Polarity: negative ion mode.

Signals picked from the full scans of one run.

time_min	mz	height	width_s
18.14	219.831	2.4e1	12
18.14	636.559	2.4e1	9
18.14	720.572	1.5e1	6
18.14	246.816	1.3e1	6
18.16	638.585	2.5e1	10
18.16	148.900	2.0e1	12
18.16	518.603	1.3e1	7
18.16	442.676	1.0e1	6
18.18	148.904	2.0e1	18
18.18	366.722	1.6e1	7
18.18	496.737	1.5e1	8
18.18	600.562	1.5e1	10
18.18	430.650	1.4e1	8
18.20	755.508	1.4e1	5
18.21	394.836	1.4e1	13
18.23	142.897	2.2e1	21
18.23	246.863	1.5e1	14
18.23	389.699	1.5e1	9
18.25	218.825	2.0e1	12
18.25	394.827	2.0e1	10
18.25	405.709	1.7e1	11
18.25	390.825	1.6e1	11
18.26	215.829	2.5e1	14
18.26	166.890	1.6e1	11
18.28	393.694	1.6e1	7
18.28	122.969	8.8e0	6
18.30	594.592	2.0e1	12
18.30	392.832	1.5e1	11
18.30	660.514	1.3e1	6
18.30	137.008	1.2e1	15
18.30	435.693	1.1e1	8
18.30	513.592	1.1e1	7
18.31	445.762	1.4e1	6
18.31	443.685	1.1e1	7
18.33	449.669	1.6e1	7
18.33	678.619	8.0e0	5
18.35	421.729	1.0e1	6
18.35	528.623	7.1e0	7
18.35	463.674	6.6e0	9
18.37	405.715	1.5e1	8
18.37	166.895	1.0e1	8
18.38	393.831	1.7e1	19
18.38	247.932	1.7e1	9
18.40	361.716	2.6e1	10
18.40	391.700	9.8e0	13
18.42	364.715	1.9e1	19
18.42	296.790	1.6e1	11
18.42	638.603	1.1e1	11
18.42	431.643	1.0e1	8
18.42	176.855	6.5e0	10
18.43	144.897	2.3e1	5
18.45	143.896	2.1e1	7
18.45	211.824	7.5e0	8
18.47	551.594	1.1e1	5
18.47	525.623	9.1e0	9
18.47	542.600	6.1e0	5
18.48	446.674	1.5e1	6
18.48	433.657	1.3e1	11
18.48	447.762	1.1e1	9
18.48	261.821	7.1e0	8
18.48	274.788	7.1e0	11
18.48	125.875	6.1e0	17
18.50	244.856	9.1e0	11
18.52	216.828	1.4e1	25
18.54	137.011	1.4e1	11
18.54	246.853	1.0e1	10
18.55	391.823	1.2e1	14
18.59	217.830	1.9e1	8
18.59	298.792	1.4e1	7
18.59	187.892	1.0e1	17
18.59	597.643	8.4e0	9
18.60	366.713	1.1e1	10
18.60	163.886	8.1e0	10
18.60	505.609	6.1e0	8
18.62	447.695	1.3e1	12
18.62	383.715	5.1e0	7
18.64	303.786	2.4e1	7
18.64	453.686	1.2e1	8
18.64	246.860	1.1e1	8
18.65	539.712	9.5e0	6
18.65	441.699	8.1e0	8
18.65	523.608	7.1e0	12
18.67	307.785	2.6e1	8
18.67	448.673	1.4e1	6
18.67	302.866	5.1e0	9
18.71	363.724	1.5e1	13
18.71	177.859	5.1e0	9
18.72	537.721	7.1e0	10
18.72	445.754	6.1e0	6
18.74	596.550	5.7e0	8
18.76	301.786	2.0e1	17
18.76	316.756	4.1e0	8
18.77	102.951	1.9e1	49
18.77	285.789	6.1e0	6
18.77	261.823	6.1e0	7
18.79	303.781	2.2e1	11
18.81	352.853	1.6e1	11
18.81	322.754	1.1e1	9
18.81	306.882	5.4e0	6
18.82	299.788	1.4e1	13
18.82	444.681	1.0e1	12
18.82	220.834	9.1e0	10
18.82	293.760	5.1e0	6
18.86	190.894	9.1e0	9
18.86	389.829	7.1e0	12
18.86	417.731	6.0e0	8
18.86	431.638	4.1e0	9
18.89	396.835	1.3e1	7
18.89	451.689	1.2e1	12
18.91	388.826	8.4e0	17
18.91	268.792	3.2e0	10
18.93	144.897	2.0e1	11
18.93	143.898	2.0e1	39
18.93	450.683	1.2e1	10
18.94	570.646	7.1e0	10
18.96	358.720	1.4e1	9
18.96	270.798	7.3e0	8
18.98	307.787	2.1e1	13
18.98	552.616	7.1e0	18
18.98	518.711	5.1e0	10
18.99	301.784	1.9e1	9
18.99	238.863	4.1e0	8
19.01	163.892	1.2e1	9
19.03	214.832	1.1e1	12
19.03	456.684	8.1e0	6
19.05	235.816	7.1e0	7
19.05	394.723	5.1e0	8
19.06	145.901	1.4e1	19
19.06	242.868	8.1e0	5
19.06	380.718	4.1e0	12
19.08	146.935	1.3e1	19
19.08	362.718	1.2e1	7
19.08	246.856	1.0e1	10
19.08	101.969	4.1e0	8
19.10	245.810	6.1e0	13
19.10	831.427	3.0e0	6
19.13	270.791	3.0e0	11
19.16	523.682	6.1e0	5
19.16	252.940	3.0e0	8
19.18	144.899	2.0e1	24
19.18	103.923	1.1e1	8
19.18	116.926	7.1e0	7
19.18	232.821	6.1e0	16
19.18	184.894	5.1e0	14
19.20	137.008	1.5e1	43
19.22	102.945	1.3e1	10
19.22	178.851	1.0e1	7
19.22	257.827	7.1e0	8
19.23	359.714	1.5e1	6
19.23	390.832	1.4e1	18
19.23	442.669	6.1e0	10
19.23	190.924	5.1e0	6
19.25	457.730	4.1e0	13
19.27	301.786	1.8e1	12
19.27	240.864	1.0e1	9
19.27	219.829	8.1e0	10
19.28	393.837	1.5e1	7
19.28	264.821	5.1e0	8
19.28	641.624	4.1e0	8
19.30	187.888	7.1e0	7
19.30	404.713	6.1e0	10
19.30	323.749	5.1e0	8
19.32	300.789	2.1e1	7
19.32	310.782	1.3e1	14
19.32	309.777	9.1e0	6
19.32	219.829	8.1e0	10
19.32	507.593	4.1e0	11
19.33	188.884	1.0e1	9
19.33	408.821	4.1e0	10
19.35	142.896	1.4e1	12
19.35	116.930	7.1e0	19
19.35	182.862	5.1e0	6
19.39	305.785	2.3e1	10
19.44	103.922	6.1e0	5
